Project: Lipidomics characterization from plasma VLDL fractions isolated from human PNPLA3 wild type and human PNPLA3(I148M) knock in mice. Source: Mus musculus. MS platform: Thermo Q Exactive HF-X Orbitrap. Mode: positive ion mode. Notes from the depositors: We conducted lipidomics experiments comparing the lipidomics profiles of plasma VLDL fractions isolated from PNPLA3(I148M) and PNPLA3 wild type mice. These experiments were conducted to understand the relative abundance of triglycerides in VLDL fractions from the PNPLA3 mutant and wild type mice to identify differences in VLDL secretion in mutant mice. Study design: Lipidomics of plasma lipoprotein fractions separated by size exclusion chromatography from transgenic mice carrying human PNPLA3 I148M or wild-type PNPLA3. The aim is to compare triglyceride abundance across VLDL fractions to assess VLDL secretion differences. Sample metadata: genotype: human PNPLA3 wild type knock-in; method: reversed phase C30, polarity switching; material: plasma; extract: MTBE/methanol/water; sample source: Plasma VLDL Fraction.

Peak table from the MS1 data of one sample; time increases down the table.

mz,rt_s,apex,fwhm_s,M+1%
293.172,1380,1.2e5,8,-
444.324,1380,2.2e5,141,-
320.256,1380,2.0e5,66,-
573.900,1380,2.0e5,6,-
267.143,1380,1.7e5,53,-
1021.099,1380,1.6e5,16,-
993.067,1380,1.5e5,15,-
263.112,1380,1.4e5,8,-
310.310,1380,1.2e5,10,-
288.130,1381,1.5e5,15,-
801.494,1381,1.5e5,10,-
245.136,1381,1.4e5,15,-
393.297,1381,1.4e5,11,-
218.108,1381,1.3e5,5,-
302.234,1381,1.2e5,6,-
337.104,1382,3.5e5,149,-
357.152,1382,1.6e5,25,-
233.101,1382,1.2e5,9,-
257.136,1383,1.6e5,10,-
325.260,1383,1.5e5,18,-
254.161,1383,1.4e5,5,-
335.978,1383,1.4e5,13,-
406.293,1384,2.4e5,142,-
378.321,1384,2.0e5,33,-
415.211,1385,3.3e5,212,-
438.228,1385,2.6e5,216,-
769.693,1385,1.4e5,7,-
228.146,1385,1.4e5,14,-
413.324,1385,1.1e5,9,-
286.134,1386,1.4e5,8,-
1127.124,1386,1.2e5,6,-
349.283,1386,1.2e5,11,-
217.120,1387,1.5e5,12,-
322.272,1387,1.5e5,13,-
1043.030,1387,1.5e5,16,-
752.636,1387,1.3e5,9,-
668.618,1388,1.9e5,19,-
533.541,1388,1.9e5,18,-
232.165,1388,1.8e5,40,-
224.150,1388,1.6e5,6,-
213.171,1388,1.6e5,24,-
365.192,1388,1.6e5,21,-
279.158,1388,1.5e5,15,-
339.250,1388,1.3e5,11,-
264.181,1388,1.3e5,15,-
918.886,1388,4.4e5,8,77
350.266,1388,3.9e5,145,-
960.895,1388,3.5e5,6,62
201.160,1388,3.1e5,40,-
239.080,1388,2.1e5,66,-
549.538,1388,1.7e5,30,-
765.720,1388,1.7e5,36,-
453.325,1388,1.6e5,30,-
414.270,1388,1.5e5,9,-
236.161,1388,1.4e5,8,-
499.404,1388,1.3e5,10,-
214.216,1388,1.1e5,10,-
546.285,1389,4.0e5,212,-
667.663,1389,1.7e5,64,-
730.658,1390,1.6e5,12,-
207.149,1390,1.5e5,5,-
453.398,1390,1.3e5,12,-
726.611,1391,3.3e5,140,-
740.701,1391,1.9e5,25,-
252.109,1391,1.6e5,27,-
757.694,1391,1.4e5,8,-
798.720,1391,1.4e5,7,-
293.209,1391,1.3e5,7,-
674.620,1391,1.2e5,5,-
266.223,1391,1.1e5,11,-
257.114,1393,2.0e5,11,-
257.172,1393,1.4e5,6,-
309.167,1393,1.1e5,7,-
216.146,1394,1.5e5,8,-
496.421,1395,4.4e5,244,-
944.900,1395,2.8e5,4,53
225.207,1395,1.6e5,5,-
276.157,1395,1.5e5,22,-
815.717,1395,1.5e5,6,-
801.494,1395,1.4e5,10,-
420.332,1395,1.4e5,5,-
288.253,1395,1.2e5,6,-
343.234,1395,1.2e5,8,-
392.313,1396,4.3e5,145,-
948.897,1396,1.7e5,5,-
275.147,1396,1.7e5,24,-
466.376,1396,1.6e5,13,-
277.202,1396,1.6e5,21,-
573.901,1396,1.8e5,6,-
414.270,1396,1.4e5,4,-
469.393,1397,1.8e5,11,-
218.108,1397,1.6e5,11,-
364.306,1398,1.7e5,10,-
309.203,1398,1.7e5,17,-
571.461,1398,1.7e5,33,-
453.398,1399,1.5e5,19,-
288.130,1399,1.3e5,14,-
327.178,1400,1.7e5,29,-
335.978,1400,1.7e5,13,-
341.230,1400,1.6e5,36,-
241.155,1400,1.3e5,6,-
305.157,1400,1.2e5,11,-
251.125,1401,1.7e5,18,-
229.105,1401,1.4e5,27,-
224.150,1401,1.3e5,7,-
216.146,1401,1.3e5,6,-
243.157,1402,2.1e5,78,-
276.119,1402,2.0e5,29,-
1126.122,1402,1.8e5,10,-
278.160,1402,1.7e5,35,-
258.156,1402,1.6e5,75,-
320.147,1402,1.3e5,14,-
211.097,1402,1.3e5,26,-
443.183,1403,4.5e5,143,-
279.106,1403,4.0e5,149,-
918.886,1403,2.5e5,5,88
245.161,1403,1.4e5,28,-
263.111,1403,1.3e5,11,-
288.253,1403,1.2e5,9,-
413.266,1404,4.3e5,146,-
252.181,1404,1.9e5,31,-
477.478,1404,1.7e5,31,-
420.332,1404,1.6e5,10,-
205.075,1404,1.6e5,15,-
739.704,1404,1.4e5,16,-
245.136,1404,1.4e5,19,-
638.628,1404,1.3e5,19,-
343.234,1404,1.2e5,8,-
215.079,1404,4.7e5,145,-
329.157,1404,1.8e5,60,-
212.140,1405,1.6e5,19,-
309.153,1405,1.5e5,10,-
281.172,1405,1.4e5,12,-
396.356,1405,1.2e5,5,-
258.181,1405,1.2e5,6,-
202.144,1406,2.3e5,154,-
409.372,1406,1.4e5,4,-
212.159,1406,1.4e5,9,-
242.125,1406,1.4e5,10,-
365.155,1406,1.3e5,13,-
714.660,1406,1.2e5,5,-
204.124,1407,1.7e5,70,-
263.187,1407,1.6e5,6,-
1127.124,1407,1.5e5,37,-
475.394,1407,1.3e5,6,-
207.085,1408,3.9e5,147,-
390.298,1408,2.4e5,143,-
571.462,1408,1.8e5,33,-
335.219,1408,1.6e5,66,-
442.330,1408,1.6e5,6,-
384.347,1408,1.5e5,12,-
791.690,1408,1.4e5,10,-
563.534,1408,1.3e5,7,-
252.145,1408,1.3e5,23,-
744.674,1409,2.2e5,13,-
965.037,1409,1.6e5,35,-
279.158,1409,1.5e5,12,-
293.209,1409,1.4e5,13,-
309.167,1409,1.2e5,6,-
766.717,1410,2.7e5,143,-
231.120,1410,2.5e5,56,-
429.319,1410,1.5e5,21,-
413.324,1410,1.5e5,14,-
325.260,1411,1.7e5,15,-
962.912,1411,1.7e5,6,-
293.172,1411,1.6e5,16,-
1071.939,1411,1.5e5,12,-
259.140,1412,2.9e5,250,-
257.136,1413,2.0e5,82,-
212.176,1413,1.8e5,33,-
533.541,1413,1.6e5,9,-
743.678,1414,1.8e5,42,-
419.315,1414,1.6e5,8,-
254.161,1414,1.5e5,29,-
206.133,1414,1.2e5,7,-
830.710,1416,1.5e5,30,-
769.692,1416,1.4e5,18,-
277.202,1416,1.4e5,14,-
414.270,1416,1.4e5,12,-
214.217,1416,1.3e5,15,-
242.125,1416,1.3e5,5,-
205.075,1416,1.3e5,4,-
691.612,1416,1.2e5,6,-
946.918,1417,2.9e5,6,66
573.900,1417,2.4e5,6,-
249.156,1417,2.2e5,64,-
469.393,1417,1.8e5,21,-
686.656,1417,1.7e5,116,-
293.197,1417,1.6e5,24,-
993.067,1417,1.6e5,7,-
235.117,1417,1.6e5,6,-
466.376,1417,1.5e5,13,-
275.147,1417,1.5e5,33,-
238.192,1417,1.4e5,9,-
475.393,1417,1.3e5,4,-
689.644,1418,2.0e5,17,-
740.702,1418,1.7e5,10,-
209.165,1418,1.5e5,17,-
229.191,1418,1.3e5,5,-
211.169,1418,1.1e5,9,-
